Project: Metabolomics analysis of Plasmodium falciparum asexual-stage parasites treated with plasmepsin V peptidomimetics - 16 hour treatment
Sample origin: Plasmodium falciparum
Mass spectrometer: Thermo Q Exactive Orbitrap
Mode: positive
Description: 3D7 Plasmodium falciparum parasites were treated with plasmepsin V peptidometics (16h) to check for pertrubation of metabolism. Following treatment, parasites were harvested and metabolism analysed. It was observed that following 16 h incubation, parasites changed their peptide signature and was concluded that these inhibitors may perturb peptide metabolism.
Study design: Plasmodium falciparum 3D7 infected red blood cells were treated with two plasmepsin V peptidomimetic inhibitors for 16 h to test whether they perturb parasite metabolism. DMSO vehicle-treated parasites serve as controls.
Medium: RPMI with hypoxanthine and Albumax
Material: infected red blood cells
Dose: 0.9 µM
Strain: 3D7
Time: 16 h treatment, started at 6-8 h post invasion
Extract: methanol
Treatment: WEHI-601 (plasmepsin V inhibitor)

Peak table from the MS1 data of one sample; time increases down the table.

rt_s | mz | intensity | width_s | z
686 | 599.400 | 4.8e4 | 18 | -
687 | 218.121 | 2.4e5 | 20 | 1
687 | 716.828 | 1.7e5 | 53 | -
687 | 530.827 | 5.1e4 | 7 | -
687 | 207.105 | 4.8e4 | 5 | -
687 | 187.125 | 4.4e4 | 19 | -
687 | 247.093 | 4.1e4 | 8 | -
687 | 326.280 | 3.8e4 | 29 | -
687 | 274.910 | 4.1e5 | 73 | -
687 | 621.855 | 9.3e4 | 40 | -
687 | 789.818 | 7.6e4 | 28 | -
687 | 466.842 | 4.8e4 | 12 | -
687 | 215.139 | 4.1e4 | 12 | -
688 | 446.845 | 2.6e5 | 55 | -
688 | 227.198 | 5.1e4 | 13 | -
688 | 760.584 | 3.7e4 | 7 | -
689 | 340.881 | 3.3e5 | 71 | -
689 | 296.917 | 2.7e5 | 76 | -
689 | 526.883 | 2.6e5 | 63 | -
689 | 486.867 | 1.3e5 | 58 | -
689 | 968.772 | 8.2e4 | 23 | -
689 | 658.773 | 8.1e4 | 20 | -
689 | 1030.774 | 5.7e4 | 20 | -
689 | 393.863 | 5.0e4 | 14 | -
689 | 614.808 | 5.0e4 | 5 | -
689 | 517.865 | 4.2e4 | 9 | -
690 | 674.836 | 9.4e4 | 15 | -
690 | 822.791 | 7.2e4 | 10 | -
690 | 727.818 | 6.3e4 | 13 | -
690 | 95.060 | 5.4e4 | 16 | -
690 | 592.800 | 5.0e4 | 15 | -
690 | 462.850 | 4.5e4 | 10 | -
691 | 318.899 | 2.8e5 | 70 | -
691 | 223.096 | 1.7e5 | 201 | -
691 | 402.882 | 1.7e5 | 65 | -
691 | 252.928 | 1.1e5 | 71 | -
691 | 758.818 | 1.0e5 | 31 | -
691 | 747.828 | 9.3e4 | 17 | -
691 | 1136.739 | 3.9e4 | 15 | -
692 | 154.134 | 3.3e5 | 12 | -
692 | 800.810 | 1.5e5 | 51 | -
692 | 508.846 | 9.1e4 | 14 | -
692 | 300.204 | 8.3e4 | 16 | -
692 | 148.039 | 7.3e4 | 5 | -
692 | 173.042 | 5.3e4 | 15 | -
692 | 559.856 | 4.7e4 | 18 | -
692 | 308.568 | 4.0e4 | 9 | -
692 | 185.042 | 3.7e4 | 20 | -
693 | 246.091 | 3.8e5 | 18 | -
693 | 570.846 | 1.2e5 | 37 | -
693 | 705.836 | 1.1e5 | 15 | -
693 | 778.827 | 1.1e5 | 39 | -
693 | 654.827 | 1.1e5 | 31 | -
693 | 537.873 | 7.8e4 | 12 | -
693 | 853.792 | 7.2e4 | 7 | -
693 | 274.936 | 5.9e4 | 31 | -
693 | 599.401 | 5.7e4 | 6 | -
693 | 268.072 | 5.4e4 | 9 | -
693 | 227.152 | 5.3e4 | 5 | -
693 | 148.097 | 5.2e4 | 10 | -
693 | 435.854 | 4.7e4 | 7 | -
693 | 239.127 | 4.4e4 | 11 | -
693 | 990.751 | 3.9e4 | 9 | -
694 | 632.846 | 2.2e5 | 56 | -
694 | 212.112 | 9.7e4 | 16 | -
694 | 222.112 | 6.9e4 | 17 | -
694 | 590.855 | 6.2e4 | 16 | -
694 | 349.135 | 5.9e4 | 9 | -
694 | 906.774 | 4.5e4 | 8 | -
694 | 302.898 | 4.3e4 | 10 | -
695 | 601.847 | 8.1e4 | 23 | -
695 | 831.809 | 7.6e4 | 21 | -
695 | 946.793 | 7.2e4 | 11 | -
695 | 769.808 | 6.3e4 | 17 | -
696 | 663.847 | 9.7e4 | 29 | -
696 | 220.105 | 8.7e4 | 17 | -
696 | 230.139 | 6.2e4 | 16 | -
696 | 329.005 | 5.7e4 | 6 | -
697 | 145.047 | 4.3e4 | 10 | -
697 | 262.103 | 4.0e4 | 12 | -
698 | 610.863 | 1.4e5 | 54 | -
698 | 244.111 | 5.5e4 | 12 | -
698 | 506.873 | 5.2e4 | 9 | -
698 | 612.835 | 4.1e4 | 12 | -
698 | 1094.747 | 4.0e4 | 7 | -
698 | 937.773 | 3.9e4 | 13 | -
699 | 464.882 | 2.2e5 | 34 | -
699 | 191.102 | 2.1e5 | 17 | -
699 | 380.874 | 2.1e5 | 66 | -
699 | 358.917 | 1.4e5 | 55 | -
699 | 694.846 | 1.2e5 | 62 | -
699 | 579.863 | 1.1e5 | 6 | -
699 | 251.164 | 7.4e4 | 5 | -
699 | 486.836 | 6.8e4 | 31 | -
699 | 160.133 | 5.4e4 | 12 | -
700 | 622.351 | 6.7e4 | 4 | -
700 | 442.900 | 6.6e4 | 29 | -
700 | 352.117 | 5.8e4 | 11 | -
700 | 495.883 | 4.1e4 | 13 | -
701 | 424.863 | 9.3e4 | 39 | -
701 | 926.782 | 5.7e4 | 9 | -
701 | 225.116 | 5.6e4 | 12 | -
701 | 393.310 | 4.6e4 | 5 | -
702 | 380.900 | 1.8e5 | 66 | -
702 | 811.801 | 5.1e4 | 8 | -
702 | 156.102 | 3.9e4 | 13 | -
703 | 212.936 | 7.2e4 | 32 | -
703 | 599.400 | 5.1e4 | 10 | -
703 | 205.068 | 4.7e4 | 17 | -
704 | 267.155 | 7.6e4 | 6 | -
704 | 508.846 | 7.3e4 | 8 | -
704 | 362.240 | 5.8e4 | 7 | -
704 | 148.096 | 4.0e4 | 5 | -
705 | 288.203 | 6.1e4 | 19 | -
705 | 362.085 | 5.4e4 | 13 | -
705 | 682.518 | 4.9e4 | 12 | -
705 | 497.336 | 4.0e4 | 25 | -
706 | 227.086 | 1.7e5 | 10 | -
706 | 579.864 | 8.2e4 | 6 | -
706 | 230.113 | 6.8e4 | 19 | -
706 | 205.105 | 6.8e4 | 6 | -
706 | 362.022 | 4.9e4 | 6 | -
706 | 236.180 | 4.4e4 | 7 | -
706 | 853.791 | 4.2e4 | 9 | -
706 | 151.032 | 3.9e4 | 13 | -
706 | 183.101 | 3.8e4 | 7 | -
707 | 144.102 | 7.9e4 | 14 | -
710 | 214.042 | 5.5e4 | 7 | -
711 | 162.101 | 4.5e4 | 15 | -
712 | 218.111 | 6.8e4 | 43 | -
713 | 212.129 | 1.4e5 | 9 | -
713 | 340.327 | 9.7e4 | 12 | -
713 | 212.056 | 7.8e4 | 9 | -
713 | 227.213 | 5.9e4 | 10 | -
713 | 88.075 | 4.8e4 | 6 | -
714 | 465.168 | 1.1e5 | 25 | -
714 | 177.087 | 6.5e4 | 12 | -
714 | 170.092 | 5.5e4 | 11 | -
714 | 261.120 | 4.2e4 | 8 | -
715 | 166.050 | 2.9e5 | 141 | 1
715 | 227.114 | 1.6e5 | 18 | -
715 | 198.089 | 1.3e5 | 14 | -
715 | 192.123 | 1.3e5 | 13 | -
715 | 126.055 | 1.0e5 | 25 | -
715 | 251.164 | 8.7e4 | 5 | -
715 | 167.034 | 6.7e4 | 11 | -
715 | 302.564 | 6.2e4 | 11 | -
715 | 130.966 | 6.1e4 | 6 | -
715 | 351.175 | 5.4e4 | 5 | -
715 | 212.016 | 4.8e4 | 25 | -
715 | 152.068 | 4.8e4 | 14 | -
715 | 168.087 | 4.2e4 | 5 | -
715 | 150.026 | 4.2e4 | 7 | -
715 | 165.054 | 3.7e4 | 24 | -
716 | 340.302 | 9.4e4 | 81 | -
716 | 168.065 | 8.8e4 | 14 | -
716 | 341.174 | 6.1e4 | 8 | -
717 | 412.795 | 3.7e4 | 13 | -
718 | 383.217 | 6.6e4 | 58 | -
718 | 213.122 | 5.4e4 | 6 | -
718 | 144.065 | 5.2e4 | 8 | -
718 | 682.517 | 4.6e4 | 8 | -
718 | 183.065 | 4.3e4 | 9 | -
719 | 212.067 | 1.3e5 | 14 | -
719 | 455.166 | 1.2e5 | 26 | -
719 | 340.203 | 7.7e4 | 14 | -
719 | 453.410 | 6.5e4 | 9 | -
719 | 227.199 | 5.7e4 | 9 | -
719 | 453.257 | 4.9e4 | 8 | -
719 | 261.144 | 4.2e4 | 4 | -
720 | 146.081 | 2.2e5 | 17 | -
720 | 260.053 | 1.7e5 | 34 | -
720 | 227.137 | 7.2e4 | 14 | -
720 | 257.151 | 6.0e4 | 18 | -
720 | 457.960 | 5.6e4 | 10 | -
720 | 213.177 | 4.8e4 | 9 | -
720 | 447.068 | 4.3e4 | 15 | -
720 | 256.081 | 4.2e4 | 6 | -
721 | 174.038 | 9.7e4 | 16 | -
721 | 435.978 | 8.2e4 | 19 | -
721 | 479.942 | 7.1e4 | 16 | -
721 | 212.053 | 6.0e4 | 6 | -
721 | 199.169 | 5.2e4 | 8 | -
721 | 154.059 | 4.6e4 | 17 | -
722 | 413.970 | 7.6e4 | 19 | -
722 | 238.071 | 4.0e4 | 16 | -
722 | 519.962 | 3.9e4 | 9 | -
722 | 212.087 | 2.9e5 | 14 | -
722 | 152.056 | 2.7e5 | 17 | -
722 | 308.006 | 1.1e5 | 15 | -
722 | 212.135 | 1.1e5 | 12 | -
722 | 581.961 | 9.6e4 | 17 | -
722 | 816.699 | 6.1e4 | 9 | -
722 | 453.236 | 5.4e4 | 11 | -
722 | 787.667 | 5.0e4 | 10 | -
722 | 299.118 | 4.8e4 | 5 | -
722 | 100.075 | 4.2e4 | 11 | -
722 | 277.730 | 3.9e4 | 31 | -
723 | 373.978 | 2.0e5 | 17 | -
723 | 212.060 | 1.8e5 | 10 | -
723 | 118.071 | 1.2e5 | 6 | -
723 | 340.179 | 1.1e5 | 4 | -
723 | 351.996 | 9.1e4 | 17 | -
723 | 215.094 | 8.7e4 | 15 | -
723 | 118.100 | 8.2e4 | 12 | -
723 | 462.349 | 8.1e4 | 17 | -
723 | 330.014 | 7.2e4 | 17 | -
723 | 362.079 | 5.3e4 | 6 | -
723 | 227.131 | 5.3e4 | 3 | -
723 | 687.924 | 4.5e4 | 13 | -
724 | 202.042 | 3.1e5 | 19 | -
724 | 214.100 | 2.3e5 | 94 | -
724 | 339.176 | 1.7e5 | 13 | -
724 | 212.079 | 1.5e5 | 27 | -
724 | 341.103 | 6.8e4 | 8 | -
724 | 285.241 | 6.1e4 | 10 | -
724 | 235.165 | 5.2e4 | 9 | -
724 | 513.039 | 5.1e4 | 6 | -
724 | 497.979 | 4.9e4 | 13 | -
725 | 329.174 | 1.5e5 | 13 | -
725 | 733.253 | 1.4e5 | 15 | 1
725 | 192.086 | 1.3e5 | 15 | -
725 | 402.144 | 1.1e5 | 16 | -
725 | 301.111 | 1.1e5 | 12 | -
725 | 212.123 | 9.4e4 | 18 | -
725 | 407.074 | 7.6e4 | 12 | -
725 | 340.315 | 6.8e4 | 15 | -
725 | 212.013 | 5.6e4 | 9 | -
725 | 283.128 | 5.2e4 | 11 | -
725 | 603.943 | 5.2e4 | 15 | -
725 | 119.083 | 4.7e4 | 13 | -
725 | 385.092 | 4.5e4 | 10 | -
726 | 242.158 | 2.2e5 | 19 | -
726 | 637.039 | 5.7e4 | 12 | -
726 | 749.923 | 3.7e4 | 14 | -
727 | 246.108 | 1.6e5 | 15 | -
727 | 373.138 | 8.8e4 | 4 | -
728 | 162.050 | 2.2e5 | 16 | -
728 | 257.147 | 1.4e5 | 9 | -
728 | 212.176 | 5.4e4 | 22 | -
728 | 143.034 | 4.7e4 | 9 | -
729 | 268.014 | 2.6e5 | 15 | -
729 | 201.037 | 1.3e5 | 17 | -
729 | 253.129 | 7.1e4 | 16 | -
729 | 251.164 | 7.0e4 | 24 | -
730 | 212.138 | 6.4e4 | 5 | -
731 | 216.123 | 2.4e5 | 15 | -
731 | 247.128 | 1.8e5 | 15 | -
731 | 201.576 | 5.9e4 | 8 | -
731 | 374.238 | 5.8e4 | 13 | -
732 | 178.071 | 3.8e5 | 11 | -
732 | 116.061 | 2.7e5 | 5 | -
732 | 196.081 | 2.5e5 | 14 | -
732 | 116.101 | 1.3e5 | 20 | -
732 | 223.019 | 1.1e5 | 24 | -
732 | 114.091 | 9.5e4 | 11 | -
732 | 161.044 | 6.2e4 | 15 | -
732 | 176.092 | 4.3e4 | 20 | -
732 | 294.206 | 4.1e4 | 10 | -
732 | 231.170 | 4.0e4 | 14 | -
732 | 445.163 | 3.8e4 | 10 | -
733 | 340.225 | 9.9e4 | 83 | -
733 | 276.195 | 8.1e4 | 8 | -
733 | 183.026 | 7.1e4 | 9 | -
733 | 348.772 | 5.3e4 | 23 | -
734 | 337.160 | 1.8e5 | 14 | 1
734 | 100.112 | 1.0e5 | 30 | -
734 | 413.790 | 7.7e4 | 8 | -
734 | 296.051 | 5.7e4 | 10 | -
735 | 213.177 | 6.0e4 | 9 | -
735 | 232.128 | 4.7e4 | 8 | -
736 | 300.098 | 1.4e5 | 13 | -
736 | 731.238 | 1.1e5 | 15 | -
736 | 446.845 | 8.1e4 | 7 | -
736 | 199.060 | 7.6e4 | 9 | -
736 | 462.848 | 5.5e4 | 5 | -
737 | 116.037 | 1.9e5 | 8 | -
737 | 246.090 | 6.1e4 | 10 | -
737 | 173.129 | 5.0e4 | 12 | -
738 | 200.027 | 1.4e5 | 15 | -
738 | 380.874 | 7.0e4 | 14 | -
739 | 231.134 | 4.1e5 | 11 | 1
739 | 117.068 | 2.3e5 | 15 | -
739 | 340.216 | 1.4e5 | 190 | -
739 | 371.963 | 9.4e4 | 11 | -
739 | 154.026 | 8.0e4 | 8 | -
739 | 300.204 | 7.9e4 | 17 | -
739 | 682.518 | 6.7e4 | 3 | -
740 | 224.128 | 2.3e5 | 107 | -
740 | 342.238 | 1.4e5 | 15 | -
740 | 256.059 | 1.1e5 | 35 | -
740 | 252.144 | 1.1e5 | 189 | -
740 | 281.113 | 9.7e4 | 13 | -
740 | 358.917 | 8.0e4 | 16 | -
740 | 498.401 | 6.1e4 | 8 | -
741 | 160.034 | 2.0e5 | 12 | -
741 | 116.052 | 1.8e5 | 10 | -
741 | 265.998 | 1.2e5 | 11 | -
741 | 212.135 | 7.1e4 | 8 | -
741 | 548.865 | 5.8e4 | 16 | -
741 | 349.980 | 5.1e4 | 9 | -
742 | 116.039 | 1.8e5 | 8 | -
742 | 212.059 | 1.3e5 | 6 | -
742 | 380.900 | 1.1e5 | 20 | -
742 | 305.991 | 6.7e4 | 13 | -
742 | 112.087 | 5.8e4 | 16 | -
742 | 340.041 | 5.6e4 | 10 | -
742 | 285.241 | 5.0e4 | 5 | -
743 | 314.084 | 3.1e5 | 21 | 1
743 | 245.186 | 1.2e5 | 49 | -
743 | 209.165 | 1.1e5 | 22 | -
743 | 407.165 | 7.3e4 | 10 | -
743 | 158.154 | 6.7e4 | 5 | -
743 | 327.999 | 5.9e4 | 5 | -
744 | 116.089 | 1.5e5 | 13 | -
744 | 349.765 | 1.4e5 | 15 | -
744 | 342.265 | 5.8e4 | 13 | -
744 | 177.091 | 5.5e4 | 19 | -
745 | 143.081 | 2.4e5 | 14 | -
745 | 212.087 | 2.3e5 | 7 | -
745 | 116.059 | 2.0e5 | 20 | -
745 | 238.092 | 1.9e5 | 15 | -
745 | 340.203 | 7.2e4 | 14 | -
745 | 327.008 | 6.5e4 | 5 | -
745 | 128.070 | 6.0e4 | 10 | -
745 | 336.066 | 5.8e4 | 10 | -
745 | 151.032 | 4.7e4 | 7 | -
746 | 151.096 | 6.9e4 | 22 | -
746 | 158.092 | 5.5e4 | 5 | -
747 | 340.328 | 1.1e5 | 7 | -
747 | 340.177 | 9.7e4 | 7 | -
747 | 260.073 | 7.7e4 | 7 | -
747 | 218.112 | 7.4e4 | 13 | -
747 | 227.213 | 6.7e4 | 7 | -
747 | 453.448 | 5.6e4 | 7 | -
747 | 227.130 | 5.4e4 | 10 | -
747 | 445.163 | 3.8e4 | 32 | -
749 | 453.276 | 5.9e4 | 6 | -
749 | 166.975 | 4.8e4 | 6 | -
750 | 227.113 | 4.6e4 | 16 | -
750 | 610.862 | 3.8e4 | 12 | -
750 | 282.055 | 3.8e4 | 10 | -
751 | 682.517 | 5.7e4 | 9 | -
751 | 212.175 | 4.2e4 | 18 | -
751 | 570.846 | 4.0e4 | 6 | -
751 | 424.023 | 3.9e4 | 9 | -
752 | 256.081 | 2.0e5 | 15 | -
752 | 212.033 | 6.7e4 | 13 | -
752 | 296.051 | 5.7e4 | 12 | -
753 | 289.103 | 4.1e4 | 6 | -
753 | 212.134 | 8.4e4 | 6 | -
753 | 340.190 | 6.5e4 | 11 | 2
753 | 1037.023 | 5.1e4 | 7 | -
753 | 574.094 | 5.1e4 | 13 | -
753 | 497.336 | 4.6e4 | 10 | -
753 | 645.954 | 4.0e4 | 10 | -
754 | 362.022 | 6.0e4 | 5 | -
755 | 288.101 | 1.2e5 | 16 | -
755 | 162.076 | 8.1e4 | 5 | -
755 | 277.082 | 7.0e4 | 10 | -
755 | 226.180 | 4.7e4 | 25 | -
755 | 234.144 | 4.0e4 | 10 | -
755 | 366.070 | 3.7e4 | 9 | -
756 | 236.072 | 7.6e4 | 12 | -
756 | 477.991 | 4.6e4 | 9 | -
756 | 244.129 | 4.3e4 | 12 | -
756 | 294.206 | 4.2e4 | 25 | -
756 | 184.920 | 3.9e4 | 9 | -
757 | 415.991 | 7.8e4 | 8 | -
757 | 257.096 | 6.3e4 | 9 | -
757 | 285.241 | 4.7e4 | 8 | -
757 | 247.057 | 4.3e4 | 8 | -
758 | 322.106 | 3.1e5 | 14 | 1
758 | 212.112 | 1.1e5 | 18 | -
758 | 173.092 | 9.5e4 | 13 | -
758 | 353.990 | 6.2e4 | 19 | -
759 | 153.075 | 1.1e5 | 15 | -
759 | 256.104 | 9.5e4 | 15 | -
759 | 236.112 | 7.6e4 | 12 | -
759 | 183.065 | 4.9e4 | 12 | -
759 | 344.309 | 4.3e4 | 13 | -
760 | 175.057 | 2.7e5 | 16 | -
760 | 474.103 | 1.0e5 | 13 | -
760 | 462.850 | 5.4e4 | 15 | -
760 | 135.065 | 5.3e4 | 7 | -
760 | 437.973 | 4.9e4 | 10 | -
760 | 148.039 | 4.7e4 | 19 | -
761 | 472.376 | 9.4e4 | 28 | -
761 | 394.009 | 8.6e4 | 22 | -
761 | 219.097 | 5.2e4 | 7 | -
761 | 212.172 | 5.1e4 | 13 | -
761 | 244.979 | 4.2e4 | 13 | -
762 | 192.087 | 2.9e5 | 14 | -
762 | 229.181 | 9.8e4 | 81 | -
762 | 182.098 | 8.9e4 | 18 | -
762 | 340.314 | 5.5e4 | 16 | -
762 | 597.063 | 5.5e4 | 6 | -
762 | 614.179 | 4.9e4 | 5 | -
762 | 277.730 | 4.7e4 | 19 | -
762 | 816.699 | 4.6e4 | 18 | -
